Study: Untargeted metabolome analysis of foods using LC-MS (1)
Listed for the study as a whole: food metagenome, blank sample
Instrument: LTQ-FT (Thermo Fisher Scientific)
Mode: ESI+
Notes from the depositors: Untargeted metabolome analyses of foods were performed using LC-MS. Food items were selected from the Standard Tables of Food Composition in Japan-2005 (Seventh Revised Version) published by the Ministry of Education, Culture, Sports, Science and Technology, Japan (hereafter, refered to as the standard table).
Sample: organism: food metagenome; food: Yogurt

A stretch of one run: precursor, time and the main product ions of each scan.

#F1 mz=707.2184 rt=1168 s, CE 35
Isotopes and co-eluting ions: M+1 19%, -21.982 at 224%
STRONG: m/z 365.276
WEAK: m/z 507.347

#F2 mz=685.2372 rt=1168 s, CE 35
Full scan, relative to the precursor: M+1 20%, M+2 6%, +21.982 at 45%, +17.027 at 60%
STRONG: m/z 529.542,579.117,650.090,668.249,676.921
MEDIUM: m/z 325.952,343.805,493.988,523.178,525.276,572.023,627.180,640.818,666.884,667.585
WEAK: m/z 221.093,487.985,524.057

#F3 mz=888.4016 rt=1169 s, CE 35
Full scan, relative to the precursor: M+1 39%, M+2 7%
STRONG: m/z 689.401,742.383
MEDIUM: m/z 584.422,653.284,671.455,724.511,870.357
WEAK: m/z 472.131,513.385,543.269,566.369,567.232,636.320,706.198

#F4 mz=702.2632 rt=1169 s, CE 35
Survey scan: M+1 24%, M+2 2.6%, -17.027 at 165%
STRONG: m/z 548.750,613.052,651.300,668.077,686.470
MEDIUM: m/z 458.497,531.659,667.162,683.813
WEAK: m/z 381.187,440.353,477.484,537.290

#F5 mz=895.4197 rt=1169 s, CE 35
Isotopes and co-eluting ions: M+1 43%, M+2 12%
STRONG: m/z 489.392,877.486
MEDIUM: m/z 366.771,472.570,478.134,507.224,567.253,596.484,639.402,656.431,674.375,692.535,723.673,835.479
WEAK: m/z 307.287,433.281,490.414,532.191,549.643,568.789,579.463,597.213,621.309

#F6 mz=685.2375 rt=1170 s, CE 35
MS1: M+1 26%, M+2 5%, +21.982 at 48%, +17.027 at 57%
STRONG: m/z 343.016,666.937
MEDIUM: m/z 324.797,429.366,504.910,648.985
WEAK: m/z 628.377,675.640

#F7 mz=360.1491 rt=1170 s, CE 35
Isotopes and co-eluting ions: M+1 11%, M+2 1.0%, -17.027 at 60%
STRONG: m/z 342.865
MEDIUM: m/z 306.797,324.969
WEAK: m/z 162.887

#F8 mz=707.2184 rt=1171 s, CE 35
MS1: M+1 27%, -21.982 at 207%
STRONG: m/z 365.187
WEAK: m/z 506.202,507.430

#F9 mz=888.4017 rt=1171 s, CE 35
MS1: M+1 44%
STRONG: m/z 689.435,742.302
MEDIUM: m/z 584.324,653.361,671.400,724.364,870.272
WEAK: m/z 385.271,429.300,491.196,525.325,543.361,566.352,635.339,654.356,706.318,871.427

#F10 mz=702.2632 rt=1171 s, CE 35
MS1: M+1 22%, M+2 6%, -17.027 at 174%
STRONG: m/z 475.692,686.743
MEDIUM: m/z 601.555

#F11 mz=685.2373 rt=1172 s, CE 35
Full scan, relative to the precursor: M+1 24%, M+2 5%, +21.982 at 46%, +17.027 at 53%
STRONG: m/z 343.028,504.921,648.957,666.907
MEDIUM: m/z 325.075,466.959,487.316,518.994,576.417,641.946
WEAK: m/z 587.184,638.915,647.087,664.154

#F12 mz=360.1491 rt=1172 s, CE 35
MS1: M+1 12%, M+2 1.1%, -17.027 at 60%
STRONG: m/z 342.904
MEDIUM: m/z 324.829

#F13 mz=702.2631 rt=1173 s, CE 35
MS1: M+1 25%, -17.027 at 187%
STRONG: m/z 531.929,606.864,614.763,686.484
MEDIUM: m/z 645.224

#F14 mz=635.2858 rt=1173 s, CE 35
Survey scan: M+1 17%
STRONG: m/z 447.340,617.295
MEDIUM: m/z 470.284,488.413
WEAK: m/z 429.402,452.330,599.348

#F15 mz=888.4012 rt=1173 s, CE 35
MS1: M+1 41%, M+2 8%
STRONG: m/z 689.423,690.448,724.426,742.373,743.434
MEDIUM: m/z 385.233,491.407,543.389,636.544,654.656,671.503,672.387,707.548,725.679,871.116
WEAK: m/z 385.894,398.134,479.271,549.542,560.404,584.450,585.282,610.392,872.152

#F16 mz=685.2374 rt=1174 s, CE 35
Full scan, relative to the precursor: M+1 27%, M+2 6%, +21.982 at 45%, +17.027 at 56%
STRONG: m/z 666.874
MEDIUM: m/z 288.951,325.127,342.852,354.980,486.922,638.630,648.683,665.429,675.472
WEAK: m/z 323.336,430.312,468.499,505.119

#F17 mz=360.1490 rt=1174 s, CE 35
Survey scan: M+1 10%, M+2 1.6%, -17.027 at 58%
STRONG: m/z 343.033
MEDIUM: m/z 324.914
WEAK: m/z 306.699,342.337

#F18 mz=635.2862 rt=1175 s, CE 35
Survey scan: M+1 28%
STRONG: m/z 447.308,617.387
MEDIUM: m/z 470.311,488.273,599.393
WEAK: m/z 387.200,429.226,452.222

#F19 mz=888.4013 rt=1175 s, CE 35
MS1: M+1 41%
STRONG: m/z 689.410,690.423,742.388,743.424
MEDIUM: m/z 584.556,671.319,672.405,724.439,725.409,870.478,871.499
WEAK: m/z 314.279,356.941,376.225,385.759,454.102,495.567,507.254,525.275,526.314,543.327,544.400,564.247,567.422,632.203,637.515,653.387,654.282,851.877,853.887,872.519

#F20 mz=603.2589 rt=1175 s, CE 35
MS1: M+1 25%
STRONG: m/z 261.099
MEDIUM: m/z 484.950
WEAK: m/z 207.018,228.079,386.249,421.909,494.813,537.184,547.186,553.864,580.772,584.689,585.386

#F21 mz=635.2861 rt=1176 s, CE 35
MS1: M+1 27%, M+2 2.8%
STRONG: m/z 447.228,617.307
MEDIUM: m/z 470.249,488.312,599.313
WEAK: m/z 429.292,452.181

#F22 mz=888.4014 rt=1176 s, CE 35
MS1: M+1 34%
STRONG: m/z 584.538,671.307,690.473,742.502,743.545,871.438
MEDIUM: m/z 526.365,545.365,585.684,614.155,621.324,636.279,637.282,654.553,672.334,689.192,707.094,725.109,835.363,870.389
WEAK: m/z 384.938,478.361,542.537,853.466

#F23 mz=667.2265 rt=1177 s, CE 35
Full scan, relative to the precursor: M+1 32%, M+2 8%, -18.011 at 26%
STRONG: m/z 324.953,486.908,648.738
MEDIUM: m/z 342.988,505.018,521.329,539.406,549.342,631.052,640.281,651.457,664.652
WEAK: m/z 421.137,428.494,519.270,622.354

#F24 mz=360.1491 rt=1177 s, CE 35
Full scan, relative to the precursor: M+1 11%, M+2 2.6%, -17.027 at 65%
STRONG: m/z 343.372,344.098
MEDIUM: m/z 301.143,325.773
WEAK: m/z 172.796,190.968,271.285,289.768,298.784,308.089,332.130,351.879,352.808

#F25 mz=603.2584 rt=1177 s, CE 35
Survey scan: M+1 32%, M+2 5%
STRONG: m/z 261.182,485.051
MEDIUM: m/z 454.111,505.267,584.734,585.487
WEAK: m/z 225.062,276.113,343.077,441.096,457.070,522.148,567.233,577.082

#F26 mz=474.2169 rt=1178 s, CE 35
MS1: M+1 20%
STRONG: m/z 324.912,342.987
MEDIUM: m/z 162.870
WEAK: m/z 144.933,288.878,456.168

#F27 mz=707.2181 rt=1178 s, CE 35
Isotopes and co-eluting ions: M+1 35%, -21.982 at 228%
STRONG: m/z 365.194,366.258
MEDIUM: m/z 490.358
WEAK: m/z 529.930,605.654,617.566,689.385

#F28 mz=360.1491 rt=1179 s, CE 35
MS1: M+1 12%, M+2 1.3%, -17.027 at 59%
STRONG: m/z 343.364,344.062
MEDIUM: m/z 242.044,325.795,351.970
WEAK: m/z 162.938,163.881,181.002,191.134,241.123,246.259,270.336,272.030,322.020,324.730,350.717,353.167

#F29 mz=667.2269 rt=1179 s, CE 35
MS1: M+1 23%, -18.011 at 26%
STRONG: m/z 505.283,549.297,649.092
MEDIUM: m/z 324.861,452.397,485.963,650.050

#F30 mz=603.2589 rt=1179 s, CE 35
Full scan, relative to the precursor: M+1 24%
STRONG: m/z 261.215,484.943
MEDIUM: m/z 250.884,323.133,367.118,457.233,509.588,585.347
WEAK: m/z 259.278,310.142,386.994,391.789,397.165,504.886,540.372,566.927

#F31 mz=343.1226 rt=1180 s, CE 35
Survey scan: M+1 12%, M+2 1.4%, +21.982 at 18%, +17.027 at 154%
STRONG: m/z 324.943
WEAK: m/z 162.895,180.798,326.951

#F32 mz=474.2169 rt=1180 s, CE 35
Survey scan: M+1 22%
STRONG: m/z 162.936,325.045,342.947
WEAK: m/z 271.022,288.927

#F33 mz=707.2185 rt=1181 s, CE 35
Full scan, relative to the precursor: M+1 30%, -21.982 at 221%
STRONG: m/z 365.183,366.157

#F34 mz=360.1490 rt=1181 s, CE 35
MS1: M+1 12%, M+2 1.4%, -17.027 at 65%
STRONG: m/z 343.812
MEDIUM: m/z 325.861,352.104,353.108
WEAK: m/z 241.014,305.278,319.215,323.847

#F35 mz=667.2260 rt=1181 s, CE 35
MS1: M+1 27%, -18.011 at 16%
STRONG: m/z 325.191,468.444,486.580,631.425,647.716,649.133
MEDIUM: m/z 467.422,481.316,528.998,648.463

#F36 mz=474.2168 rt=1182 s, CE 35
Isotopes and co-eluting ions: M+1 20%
STRONG: m/z 162.815,325.034,342.852
MEDIUM: m/z 324.324
WEAK: m/z 144.869,180.877,270.934,288.850,306.721,456.159

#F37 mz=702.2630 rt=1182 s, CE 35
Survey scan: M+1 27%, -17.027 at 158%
STRONG: m/z 208.913,450.888,604.407,685.241

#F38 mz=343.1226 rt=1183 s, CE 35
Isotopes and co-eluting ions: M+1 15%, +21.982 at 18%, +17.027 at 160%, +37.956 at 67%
STRONG: m/z 324.861
MEDIUM: m/z 162.874,327.026,331.681
WEAK: m/z 306.872

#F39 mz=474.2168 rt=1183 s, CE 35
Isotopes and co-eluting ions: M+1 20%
STRONG: m/z 162.893,324.861,325.983,343.010,343.935
MEDIUM: m/z 164.009,289.723,307.106,314.973,457.255,466.303
WEAK: m/z 145.033,180.878,181.890,216.196,307.876,455.756

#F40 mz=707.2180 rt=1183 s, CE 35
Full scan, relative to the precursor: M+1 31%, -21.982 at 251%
STRONG: m/z 365.220,366.180
